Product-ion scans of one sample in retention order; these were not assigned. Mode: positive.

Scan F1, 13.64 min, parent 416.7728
1) 80.947   1.000
2) 82.940   0.223
3) 90.976   0.266
4) 190.900   0.168
5) 191.904   0.074
6) 208.911   0.082
7) 226.887   0.125
8) 235.153   0.102
9) 247.056   0.066
10) 248.852   0.125
11) 255.031   0.086
12) 268.823   0.082
13) 335.155   0.074
14) 368.861   0.066
15) 379.225   0.137
16) 379.888   0.086
17) 395.201   0.070
18) 415.258   0.074

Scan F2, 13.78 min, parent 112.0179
1) 88.007   0.196
2) 89.002   0.241
3) 93.000   0.049
4) 97.010   1.000
5) 98.007   0.308
6) 100.014   0.048
7) 106.015   0.570
8) 106.097   0.025
9) 107.012   0.101
10) 109.021   0.103
11) 112.021   0.076

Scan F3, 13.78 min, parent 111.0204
1) 88.003   0.287
2) 91.994   0.131
3) 97.009   0.674
4) 98.007   0.181
5) 100.012   0.170
6) 101.017   0.089
7) 102.957   0.085
8) 104.049   0.103
9) 106.015   1.000
10) 109.015   0.206

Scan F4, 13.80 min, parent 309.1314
1) 80.947   0.089
2) 82.943   0.081
3) 90.975   0.119
4) 111.114   0.140
5) 132.074   0.089
6) 140.143   0.072
7) 140.899   0.102
8) 172.096   0.085
9) 184.894   0.162
10) 221.228   0.162
11) 241.051   0.102
12) 242.925   0.106
13) 262.854   0.136
14) 266.082   0.072
15) 267.095   0.068
16) 284.993   0.089
17) 309.130   1.000

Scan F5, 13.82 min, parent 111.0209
1) 88.003   0.188
2) 89.001   0.116
3) 97.010   0.859
4) 98.007   0.116
5) 99.072   0.087
6) 100.014   0.083
7) 106.014   1.000
8) 107.017   0.249
9) 108.905   0.065
10) 109.019   0.303
11) 111.023   0.289

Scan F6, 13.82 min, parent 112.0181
1) 80.009   0.134
2) 84.946   0.065
3) 88.005   0.560
4) 92.951   0.068
5) 97.011   0.772
6) 98.996   0.085
7) 100.012   0.394
8) 100.047   0.130
9) 102.956   0.072
10) 103.943   0.111
11) 106.014   1.000
12) 107.012   0.365
13) 108.017   0.075
14) 109.016   0.274
15) 109.067   0.042
16) 110.023   0.134

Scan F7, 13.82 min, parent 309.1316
1) 80.949   0.063
2) 82.945   0.060
3) 147.074   0.071
4) 158.963   0.065
5) 174.052   0.071
6) 196.053   0.055
7) 237.090   0.131
8) 240.139   0.046
9) 240.968   0.044
10) 251.076   0.090
11) 262.888   0.071
12) 264.131   0.052
13) 268.304   0.046
14) 269.013   0.079
15) 307.078   0.052
16) 307.158   0.082
17) 307.196   0.052
18) 309.135   1.000

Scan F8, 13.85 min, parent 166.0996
1) 81.043   0.067
2) 83.062   0.057
3) 107.085   0.038
4) 109.079   0.084
5) 122.089   0.072
6) 123.078   0.053
7) 124.091   0.074
8) 125.081   0.244
9) 125.106   0.053
10) 126.103   0.033
11) 146.959   0.050
12) 148.085   0.117
13) 149.079   0.033
14) 166.098   1.000

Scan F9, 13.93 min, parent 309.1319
1) 80.948   0.195
2) 82.944   0.078
3) 90.976   0.188
4) 107.966   0.086
5) 140.905   0.117
6) 158.957   0.090
7) 163.095   0.098
8) 184.890   0.160
9) 224.064   0.094
10) 227.129   0.109
11) 250.144   0.125
12) 265.953   0.078
13) 266.839   0.078
14) 266.990   0.094
15) 267.175   0.078
16) 268.303   0.164
17) 307.143   0.098
18) 309.132   1.000

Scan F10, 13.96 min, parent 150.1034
1) 80.948   1.000
2) 82.944   0.344
3) 90.979   0.500
4) 110.058   0.406
5) 134.070   0.266
6) 136.103   0.203

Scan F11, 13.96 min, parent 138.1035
1) 95.061   0.058
2) 104.016   0.069
3) 112.052   0.087
4) 121.076   0.053
5) 138.104   1.000

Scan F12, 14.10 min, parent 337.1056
1) 139.044   0.059
2) 162.905   0.110
3) 184.094   0.045
4) 184.893   0.051
5) 190.902   0.076
6) 209.055   0.051
7) 210.978   0.073
8) 226.954   0.135
9) 252.140   0.070
10) 264.153   0.101
11) 294.930   0.054
12) 296.317   0.054
13) 297.150   0.085
14) 308.875   0.065
15) 335.116   0.070
16) 335.147   0.045
17) 335.217   0.056
18) 337.105   1.000

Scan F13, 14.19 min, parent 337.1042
1) 135.004   0.130
2) 156.173   0.126
3) 170.974   0.112
4) 190.909   0.094
5) 200.859   0.130
6) 200.953   0.117
7) 202.899   0.090
8) 208.897   0.058
9) 224.902   0.085
10) 231.130   0.108
11) 239.160   0.063
12) 245.855   0.148
13) 294.947   0.081
14) 314.068   0.081
15) 337.104   1.000

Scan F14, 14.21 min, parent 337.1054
1) 80.947   0.568
2) 167.905   0.649
3) 169.107   0.757
4) 170.955   0.297
5) 188.909   0.514
6) 200.980   0.540
7) 265.172   0.540
8) 270.979   0.379
9) 294.940   0.487
10) 304.304   0.460
11) 313.991   0.432
12) 324.221   1.000
13) 335.261   0.703

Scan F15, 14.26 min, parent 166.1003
1) 80.942   0.153
2) 82.945   0.117
3) 83.060   0.194
4) 84.079   0.131
5) 109.074   0.135
6) 112.090   0.108
7) 124.085   0.730
8) 125.080   0.370
9) 126.102   0.171
10) 133.061   0.104
11) 137.109   0.108
12) 138.038   0.068
13) 147.092   0.108
14) 148.087   0.162
15) 150.017   0.077
16) 150.107   0.104
17) 166.103   1.000

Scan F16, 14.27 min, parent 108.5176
1) 93.056   0.519
2) 108.515   1.000

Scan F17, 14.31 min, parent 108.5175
1) 98.946   0.923
2) 101.041   1.000

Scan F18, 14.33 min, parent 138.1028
1) 84.078   0.077
2) 96.077   0.061
3) 112.064   0.074
4) 115.965   0.048
5) 116.970   0.058
6) 118.972   0.069
7) 121.073   0.042
8) 133.976   0.048
9) 138.104   1.000

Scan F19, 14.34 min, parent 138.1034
1) 80.946   0.023
2) 98.097   0.048
3) 121.069   0.039
4) 138.105   1.000

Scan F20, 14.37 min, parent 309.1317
1) 80.950   0.079
2) 82.943   0.295
3) 90.979   0.138
4) 119.030   0.087
5) 124.953   0.083
6) 158.961   0.067
7) 176.056   0.098
8) 182.896   0.087
9) 186.016   0.110
10) 203.984   0.083
11) 238.911   0.079
12) 242.019   0.091
13) 247.068   0.114
14) 267.100   0.067
15) 307.158   0.094
16) 307.189   0.087
17) 307.236   0.067
18) 309.131   1.000

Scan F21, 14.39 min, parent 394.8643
1) 80.948   0.191
2) 90.977   0.369
3) 107.970   0.089
4) 158.930   0.068
5) 158.966   0.097
6) 167.044   0.072
7) 200.878   0.119
8) 208.909   0.093
9) 226.955   1.000
10) 243.068   0.081
11) 268.850   0.093
12) 308.846   0.089
13) 308.960   0.072
14) 326.885   0.114
15) 334.201   0.097
16) 393.075   0.093
17) 393.209   0.140
18) 393.295   0.102

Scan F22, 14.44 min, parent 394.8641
1) 80.949   0.139
2) 90.975   0.559
3) 140.976   0.088
4) 158.962   0.347
5) 174.998   0.102
6) 176.974   0.175
7) 184.888   0.109
8) 190.909   0.146
9) 202.054   0.117
10) 219.066   0.102
11) 224.955   0.088
12) 226.953   1.000
13) 231.107   0.073
14) 242.844   0.088
15) 308.881   0.084
16) 337.118   0.091
17) 393.214   0.106
18) 393.296   0.128

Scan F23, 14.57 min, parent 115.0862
1) 114.066   0.100
2) 114.084   0.053
3) 115.088   1.000
4) 115.122   0.090

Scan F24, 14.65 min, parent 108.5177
1) 84.924   0.097
2) 85.005   0.094
3) 87.006   0.204
4) 88.004   0.094
5) 97.012   0.173
6) 98.014   1.000
7) 98.128   0.063
8) 98.952   0.135
9) 106.015   0.223
10) 107.016   0.173

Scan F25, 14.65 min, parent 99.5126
1) 84.000   0.024
2) 88.005   0.313
3) 89.000   0.014
4) 90.998   0.011
5) 96.010   0.018
6) 97.010   1.000
7) 98.007   0.082

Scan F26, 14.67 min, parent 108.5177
1) 78.001   0.079
2) 82.013   0.028
3) 87.005   0.464
4) 87.996   0.029
5) 95.012   0.119
6) 95.867   0.028
7) 96.010   0.237
8) 97.009   0.128
9) 98.014   1.000
10) 99.012   0.032
11) 99.944   0.041
12) 100.012   0.079
13) 101.949   0.029
14) 104.024   0.036
15) 106.014   0.038
16) 106.028   0.039

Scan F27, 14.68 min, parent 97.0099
1) 77.940   0.522
2) 78.001   0.333
3) 87.008   0.580
4) 94.012   0.478
5) 97.011   1.000

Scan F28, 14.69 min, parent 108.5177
1) 77.999   0.190
2) 86.007   0.239
3) 87.004   0.795
4) 88.003   0.057
5) 92.947   0.035
6) 95.013   0.097
7) 95.031   0.045
8) 96.010   1.000
9) 97.021   0.054
10) 97.975   0.057
11) 98.013   0.709
12) 99.014   0.045
13) 100.025   0.045
14) 102.034   0.049
15) 104.029   0.064
16) 105.015   0.151
17) 106.120   0.039
18) 107.016   0.111

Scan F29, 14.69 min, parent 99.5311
1) 79.000   0.054
2) 79.997   0.028
3) 83.997   0.025
4) 87.005   0.218
5) 88.004   0.429
6) 90.899   0.038
7) 90.946   0.023
8) 94.945   0.018
9) 96.009   0.195
10) 96.916   0.034
11) 97.010   1.000
12) 98.007   0.212

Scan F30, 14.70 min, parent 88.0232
1) 77.999   0.825
2) 78.968   0.575
3) 82.875   0.950
4) 86.008   0.550
5) 88.022   1.000

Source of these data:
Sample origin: Citrus sinensis
Instrument: maXis 4G
Preparation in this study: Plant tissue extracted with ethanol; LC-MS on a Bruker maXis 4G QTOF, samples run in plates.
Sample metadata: health: Non-Survivor; hlb disease rating: 3; material: Leaf; strain: Parson Brown; genotype: rootstock: Sour Orange
Title: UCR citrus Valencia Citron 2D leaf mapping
